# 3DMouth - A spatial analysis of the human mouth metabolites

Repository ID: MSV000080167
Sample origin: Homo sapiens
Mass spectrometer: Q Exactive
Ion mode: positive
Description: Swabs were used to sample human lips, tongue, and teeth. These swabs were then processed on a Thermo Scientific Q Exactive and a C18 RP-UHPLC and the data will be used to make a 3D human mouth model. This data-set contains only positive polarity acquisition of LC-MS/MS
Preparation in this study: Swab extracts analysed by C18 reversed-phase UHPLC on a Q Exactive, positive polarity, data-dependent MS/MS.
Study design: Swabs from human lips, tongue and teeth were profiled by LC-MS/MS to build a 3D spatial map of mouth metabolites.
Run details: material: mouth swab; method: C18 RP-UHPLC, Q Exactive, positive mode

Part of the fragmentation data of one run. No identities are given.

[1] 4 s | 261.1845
FAINT [below 8%]	78.9622, 111.0453
MODERATE [8-33%]	116.0541, 149.0237, 155.0706, 173.0819, 205.1251, 225.0447, 239.0977
INTENSE [above 33% of base peak]	261.1845

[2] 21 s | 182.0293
MODERATE [8-33%]	116.9664, 130.9819, 136.0757, 141.9586, 159.9691, 172.9522, 176.9452
INTENSE [above 33% of base peak]	113.9640, 131.9742, 159.0131

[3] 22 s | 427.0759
MODERATE [8-33%]	177.0073
INTENSE [above 33% of base peak]	136.0620, 201.0071, 219.0175, 243.0218, 261.0286, 279.0387, 297.0492, 307.0391, 321.0497

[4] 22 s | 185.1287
MODERATE [8-33%]	114.9566, 116.9727, 119.9769, 154.9416, 157.0994
INTENSE [above 33% of base peak]	84.9603, 117.9800, 162.9669, 172.9523, 185.1313

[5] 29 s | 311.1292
FAINT [below 8%]	82.8815, 136.0765, 166.0998, 288.9294
MODERATE [8-33%]	207.0415
INTENSE [above 33% of base peak]	205.0398, 311.1288

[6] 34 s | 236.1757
FAINT [below 8%]	231.9370
MODERATE [8-33%]	149.0710, 183.9124, 201.9228, 203.9385, 208.1433
INTENSE [above 33% of base peak]	88.0762, 207.1365, 213.9225, 236.1755

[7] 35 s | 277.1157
MODERATE [8-33%]	197.8935, 213.9252, 226.0518, 233.0723
INTENSE [above 33% of base peak]	84.9603, 149.0253, 208.0421, 251.0493, 253.8845, 262.0177

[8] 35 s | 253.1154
FAINT [below 8%]	84.9610, 107.0719, 231.9360
MODERATE [8-33%]	89.0611, 193.1001, 209.1032, 213.9260
INTENSE [above 33% of base peak]	149.0709, 192.0766, 253.1157

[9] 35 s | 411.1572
FAINT [below 8%]	257.0765, 309.3081
MODERATE [8-33%]	218.0751
INTENSE [above 33% of base peak]	217.0695, 411.1627

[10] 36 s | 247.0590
FAINT [below 8%]	84.9610, 100.0768, 192.9123, 210.9242, 215.0907, 224.9061
MODERATE [8-33%]	124.0871, 224.9272, 237.9117
INTENSE [above 33% of base peak]	247.0591

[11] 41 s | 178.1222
MODERATE [8-33%]	91.0557, 135.0554, 155.9749, 156.9835, 161.0710, 163.0865
INTENSE [above 33% of base peak]	119.0494, 172.9526, 174.9875, 178.1253

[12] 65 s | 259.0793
FAINT [below 8%]	84.9610, 149.0255, 197.8933, 214.0613, 234.9089, 253.8840
MODERATE [8-33%]	155.0724, 237.9079, 255.9230
INTENSE [above 33% of base peak]	259.0787

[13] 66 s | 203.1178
FAINT [below 8%]	83.0505, 84.9604, 101.0601, 163.9424
MODERATE [8-33%]	111.0443, 129.0548, 146.0600, 159.0917, 188.0706
INTENSE [above 33% of base peak]	203.1209

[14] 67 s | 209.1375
MODERATE [8-33%]	133.0863, 191.0815
INTENSE [above 33% of base peak]	89.0602, 103.0757, 149.0729, 149.1073, 191.1180, 192.0798, 200.9187, 203.9384

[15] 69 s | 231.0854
FAINT [below 8%]	84.9603, 174.1303, 188.0820, 192.9110, 194.9442, 210.9244, 213.0655, 214.0622
MODERATE [8-33%]	208.9588
INTENSE [above 33% of base peak]	231.0891

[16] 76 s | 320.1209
INTENSE [above 33% of base peak]	138.8529, 209.0974, 272.1517, 302.0187

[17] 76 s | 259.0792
FAINT [below 8%]	84.9610, 114.9633, 197.8932, 215.9042, 236.9535, 252.9207, 255.9228
MODERATE [8-33%]	155.0726, 237.9083
INTENSE [above 33% of base peak]	259.0789

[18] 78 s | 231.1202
FAINT [below 8%]	84.9603, 102.9716, 174.1293, 192.9131, 204.9351, 208.9579, 210.9238, 214.0623, 222.9463
INTENSE [above 33% of base peak]	231.1239

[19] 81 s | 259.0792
FAINT [below 8%]	84.9607, 173.8985, 197.8926, 236.9509, 253.8841, 255.9229
MODERATE [8-33%]	155.0723, 237.9124
INTENSE [above 33% of base peak]	259.0793

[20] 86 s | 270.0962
FAINT [below 8%]	214.0612, 238.9187, 246.8833, 248.9037
MODERATE [8-33%]	84.9611, 123.0921, 156.1747, 192.9132, 266.9155
INTENSE [above 33% of base peak]	270.0963

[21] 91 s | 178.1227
FAINT [below 8%]	120.0527, 155.9748, 163.0525
MODERATE [8-33%]	91.0558, 137.0709, 161.0710, 172.9527
INTENSE [above 33% of base peak]	119.0494, 174.9849, 178.1252

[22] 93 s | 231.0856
FAINT [below 8%]	102.9714, 155.9771, 174.1298, 176.9406, 192.9138, 214.0619
MODERATE [8-33%]	84.9603, 208.9599, 210.9243
INTENSE [above 33% of base peak]	231.0888

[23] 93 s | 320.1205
MODERATE [8-33%]	77.8906, 195.8214, 205.8904, 232.2442, 278.9025, 303.1470
INTENSE [above 33% of base peak]	214.0617, 232.0723, 261.1345, 303.0986

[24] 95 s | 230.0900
FAINT [below 8%]	117.9987, 145.0755, 207.9496
MODERATE [8-33%]	102.9716, 208.9591, 210.9244, 214.0621
INTENSE [above 33% of base peak]	84.9604, 192.9137, 230.0938

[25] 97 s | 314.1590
FAINT [below 8%]	103.0396, 106.0657, 123.1185, 166.0999, 271.1554, 314.1601
MODERATE [8-33%]	102.0918, 124.0955, 149.0730
INTENSE [above 33% of base peak]	123.0919

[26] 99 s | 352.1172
FAINT [below 8%]	81.1918, 85.3834, 104.3932, 135.8559, 166.5526, 175.4130, 200.9334
INTENSE [above 33% of base peak]	352.1164

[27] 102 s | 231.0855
FAINT [below 8%]	174.1057, 174.9022, 176.9400, 212.9539
MODERATE [8-33%]	84.9603, 192.9106, 208.9592, 210.9241, 214.0619
INTENSE [above 33% of base peak]	231.0892

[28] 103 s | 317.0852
FAINT [below 8%]	81.0704, 84.0815, 115.0393, 124.1204, 128.1069, 245.0631
MODERATE [8-33%]	103.0951, 123.1170, 317.0833
INTENSE [above 33% of base peak]	102.0918

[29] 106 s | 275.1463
INTENSE [above 33% of base peak]	275.1463

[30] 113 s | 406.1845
FAINT [below 8%]	155.0723, 216.7973, 320.1243
MODERATE [8-33%]	319.1155
INTENSE [above 33% of base peak]	406.1844
